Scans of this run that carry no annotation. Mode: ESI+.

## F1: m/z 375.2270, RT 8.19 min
375.2272 100
335.2569 12
170.2078 1
158.9642 3
149.0964 7
144.9412 2
119.8854 1
90.9766 28

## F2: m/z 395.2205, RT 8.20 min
372.2027 7
367.1985 14
349.1885 68
332.1824 5
331.1779 100
313.1657 32
243.0884 5
229.0748 4
209.0840 7
203.0220 20
199.0270 15
195.0677 6
191.0212 15
189.0056 73
187.0266 21
185.0472 4
185.0110 18
184.8887 4
181.0528 12
177.9255 4
177.0056 43
174.9900 71
173.0108 54
170.9952 7
167.0366 11
159.0313 4
158.9954 29
157.0155 7
155.0369 4
145.0158 20
142.9999 6
141.0207 3
131.0003 15
116.9844 18
116.9719 32
90.9769 4

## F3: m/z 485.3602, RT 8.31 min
485.3605 100
436.8374 3
324.3516 3
301.7708 3
219.1748 66
132.1662 2
115.9777 3
101.0709 3
94.1059 2
84.0345 3
53.9844 2

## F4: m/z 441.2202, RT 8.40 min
374.2379 4
373.2330 100
158.9639 3
119.0081 60
104.9926 4
90.9768 13

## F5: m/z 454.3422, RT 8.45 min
454.3427 100
305.2800 4
172.0496 16
90.9767 6
87.9252 2

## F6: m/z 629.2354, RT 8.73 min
343.1041 33
332.1068 12
331.1031 100

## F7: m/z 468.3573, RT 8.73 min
468.3575 100
305.2807 9
186.0653 10
184.8887 2
156.0818 1
128.9532 1
103.0802 1

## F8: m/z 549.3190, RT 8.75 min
549.3182 100
373.2682 7
158.9648 8
101.9978 6
90.9766 15

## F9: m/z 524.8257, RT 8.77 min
452.2063 5
320.8637 29
313.2403 5
252.8765 69
184.8892 100
122.0919 5
116.1393 5
91.0675 5
90.9766 8
53.0226 4

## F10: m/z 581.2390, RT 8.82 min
299.1399 17
295.1087 15
283.1080 100
253.0972 18
241.0970 73
197.0805 70
184.8880 9
164.0998 8
124.8560 8
62.9620 7

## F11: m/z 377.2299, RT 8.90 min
168.8087 5
156.1386 64
100.0756 5
90.9766 61
57.0704 100

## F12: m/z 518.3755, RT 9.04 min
474.3220 5
473.3176 41
417.2560 47
362.1977 12
361.1928 100
305.1297 30
249.0681 10

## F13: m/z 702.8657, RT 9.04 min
614.5786 5
575.1111 5
546.4727 5
532.7273 5
386.0530 5
362.9286 8
226.9518 100
191.1044 4
184.1159 5
184.0733 25
158.9640 57
125.0001 5
90.9768 56

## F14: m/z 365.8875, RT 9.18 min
197.9739 5
184.8888 35
158.9637 6
133.1651 6
129.9876 100
90.9766 34
62.9822 23

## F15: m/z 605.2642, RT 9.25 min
402.3050 15
401.3008 100
265.9612 4
129.9876 10
90.9767 9

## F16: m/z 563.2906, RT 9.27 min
428.3200 10
427.3165 100
158.9639 7
90.9766 13
